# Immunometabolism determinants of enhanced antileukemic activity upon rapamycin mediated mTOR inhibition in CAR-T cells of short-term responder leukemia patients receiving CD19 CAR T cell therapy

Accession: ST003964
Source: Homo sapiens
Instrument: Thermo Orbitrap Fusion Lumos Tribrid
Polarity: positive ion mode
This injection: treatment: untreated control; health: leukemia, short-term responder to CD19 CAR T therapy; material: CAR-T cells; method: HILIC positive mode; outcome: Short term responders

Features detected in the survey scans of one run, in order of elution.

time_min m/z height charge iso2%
5.96 101.060 1.6e5 - -
5.96 195.138 1.2e5 - -
5.97 121.966 1.1e6 - -
5.97 111.055 1.1e6 - -
5.97 75.100 6.8e5 - -
5.97 397.963 1.5e5 - -
5.97 99.044 1.4e5 - -
5.97 293.175 1.3e5 - -
5.97 653.550 1.3e5 - -
5.97 293.223 1.2e5 - -
5.97 218.212 1.2e5 - -
5.98 706.575 5.3e5 - -
5.98 754.537 2.5e5 1 -
5.98 704.551 2.1e5 - -
5.98 800.615 1.4e5 - -
5.99 100.076 6.8e5 - -
5.99 193.122 1.5e5 - -
6.00 118.123 4.7e5 - -
6.00 700.528 2.2e5 - -
6.00 430.389 1.4e5 - -
6.01 81.045 7.8e5 - -
6.02 764.522 5.8e5 - -
6.02 156.138 1.6e5 - -
6.02 429.089 1.3e5 - -
6.02 705.527 1.2e5 - -
6.03 681.484 1.6e5 - -
6.03 87.063 1.3e5 - -
6.04 177.139 4.7e5 - -
6.04 691.546 1.9e5 - -
6.04 473.264 1.2e5 - -
6.05 123.117 2.1e5 - -
6.06 765.525 2.8e5 - -
6.06 668.466 1.9e5 - -
6.06 665.460 1.4e5 - -
6.06 496.421 1.3e5 - -
6.07 81.045 8.9e5 - -
6.07 253.191 1.4e5 - -
6.08 153.091 1.5e5 - -
6.09 74.099 1.6e5 - -
6.09 630.554 1.4e5 - -
6.10 126.111 2.9e5 - -
6.10 704.521 1.2e5 - -
6.10 121.966 1.3e6 - -
6.11 740.522 8.2e5 - -
6.11 144.989 3.8e5 - -
6.11 631.565 1.2e5 - -
6.12 264.101 6.6e5 - -
6.12 91.054 2.7e5 - -
6.12 169.966 1.2e5 - -
6.13 772.582 7.5e5 - -
6.13 599.503 1.4e5 - -
6.14 629.550 2.7e5 - -
6.14 512.415 1.2e5 - -
6.15 90.055 5.8e5 - -
6.15 741.526 3.7e5 - -
6.17 121.966 1.2e6 - -
6.17 146.987 1.7e5 - -
6.18 773.587 2.9e5 - -
6.18 268.999 1.5e5 - -
6.18 212.128 1.2e5 - -
6.18 94.065 1.2e5 - -
6.19 81.045 7.7e5 - -
6.19 674.512 1.8e5 - -
6.20 647.459 6.7e5 - -
6.20 130.086 2.1e5 - -
6.20 200.128 1.3e5 - -
6.20 678.542 1.3e5 - -
6.21 144.988 4.0e5 - -
6.21 732.589 2.2e5 - -
6.21 238.192 1.6e5 - -
6.22 100.076 6.9e5 - -
6.22 237.090 1.3e5 - -
6.23 97.076 6.1e5 - -
6.23 118.032 1.9e5 - -
6.25 144.986 3.8e5 - -
6.25 429.089 1.2e5 - -
6.26 141.102 1.3e5 - -
6.26 408.223 1.2e5 - -
6.27 90.055 6.0e5 - -
6.27 676.527 2.6e5 1 -
6.27 274.165 1.2e5 - -
6.27 113.060 1.2e5 - -
6.28 120.081 5.7e5 - -
6.28 704.553 2.1e5 1 -
6.28 432.238 1.3e5 - -
6.28 218.154 1.3e5 - -
6.29 334.186 1.2e5 - -
6.30 152.107 1.6e5 - -
6.31 75.100 7.6e5 - -
6.31 100.076 6.2e5 - -
6.31 123.080 5.8e5 - -
6.31 144.989 2.6e5 - -
6.31 604.538 2.0e5 - -
6.31 139.050 1.2e5 - -
6.32 605.550 1.1e6 - -
6.32 664.528 9.9e5 1 13
6.32 148.097 5.8e5 - -
6.32 115.075 1.7e5 - -
6.32 81.070 1.5e5 - -
6.32 692.524 1.5e5 - -
6.32 563.539 1.3e5 - -
6.34 254.018 1.9e5 - -
6.35 97.076 6.1e5 - -
6.35 118.032 2.1e5 - -
6.35 678.507 1.2e5 - -
6.36 139.123 7.9e5 1 -
6.36 144.985 2.0e5 - -
6.36 280.191 1.4e5 - -
6.37 112.059 1.3e5 - -
6.38 100.076 6.5e5 - -
6.38 290.106 1.3e5 - -
6.39 181.033 1.2e5 - -
6.40 745.557 1.4e6 - -
6.40 606.554 4.8e5 1 -
6.40 603.535 4.4e5 - -
6.40 743.541 2.6e5 - -
6.40 816.702 1.3e5 - -
6.40 318.191 1.2e5 - -
6.41 165.139 1.8e5 - -
6.41 254.024 1.3e5 - -
6.42 336.202 1.7e5 - -
6.43 742.538 5.6e5 - -
6.43 178.287 2.1e5 - -
6.43 152.047 1.8e5 - -
6.44 111.055 1.4e6 - -
6.45 72.081 1.5e5 - -
6.47 121.966 1.3e6 - -
6.47 147.977 1.3e5 - -
6.48 95.060 4.9e5 - -
6.48 258.206 1.4e5 - -
6.48 570.457 1.2e5 - -
6.49 137.071 1.3e5 - -
6.50 100.076 6.2e5 - -
6.50 208.999 1.6e5 - -
6.50 105.070 1.3e5 - -
6.51 81.045 7.7e5 - -
6.51 112.039 2.8e5 - -
6.51 706.572 1.5e5 - -
6.51 473.264 1.4e5 - -
6.51 165.983 1.3e5 - -
6.52 222.149 1.4e5 - -
6.54 104.992 2.4e5 - -
6.54 144.975 2.1e5 - -
6.55 271.014 5.2e5 - -
6.55 730.538 1.4e5 - -
6.55 84.044 1.4e5 - -
6.56 102.131 7.6e5 - -
6.56 81.045 7.3e5 - -
6.56 665.460 1.3e5 - -
6.57 211.181 1.2e5 - -
6.58 97.076 6.2e5 - -
6.59 139.123 8.7e5 - -
6.59 152.071 1.2e5 - -
6.60 120.081 1.1e6 - -
6.60 578.522 2.1e5 - -
6.61 178.287 2.0e5 - -
6.61 109.065 1.4e5 - -
6.61 151.112 1.3e5 - -
6.61 106.073 1.3e5 - -
6.61 103.061 1.2e5 - -
6.62 95.060 4.2e5 - -
6.62 716.522 3.6e5 1 -
6.62 247.094 2.0e5 - -
6.62 392.228 1.2e5 - -
6.63 103.955 1.3e6 - -
6.63 121.966 1.2e6 - -
6.63 102.131 8.1e5 - -
6.63 144.987 4.8e5 - -
6.63 144.989 3.9e5 - -
6.63 74.098 3.8e5 - -
6.63 233.915 3.7e5 - -
6.63 268.923 3.5e5 - -
6.63 185.959 3.4e5 - -
6.63 187.957 1.7e5 - -
6.64 577.519 5.5e5 - -
6.64 272.150 1.7e5 - -
6.64 268.998 1.6e5 - -
6.65 120.081 1.3e6 - -
6.65 139.123 8.2e5 - -
6.65 250.025 3.9e5 - -
6.65 397.963 1.4e5 - -
6.66 75.100 8.1e5 - -
6.66 81.045 6.9e5 - -
6.66 100.076 5.8e5 - -
6.67 721.556 2.9e5 - -
6.67 139.075 1.6e5 - -
6.68 178.071 6.9e5 - -
6.68 97.076 5.8e5 - -
6.68 113.046 2.9e5 - -
6.68 103.125 2.1e5 - -
6.69 139.123 7.7e5 - -
6.69 678.542 1.3e5 - -
6.70 720.551 6.9e5 - -
6.70 579.534 1.7e5 - -
6.71 294.207 3.4e5 - -
6.72 162.066 2.0e5 - -
6.73 128.082 1.4e5 - -
6.74 118.123 7.8e5 - -
6.74 620.465 1.3e5 - -
6.74 231.124 1.3e5 - -
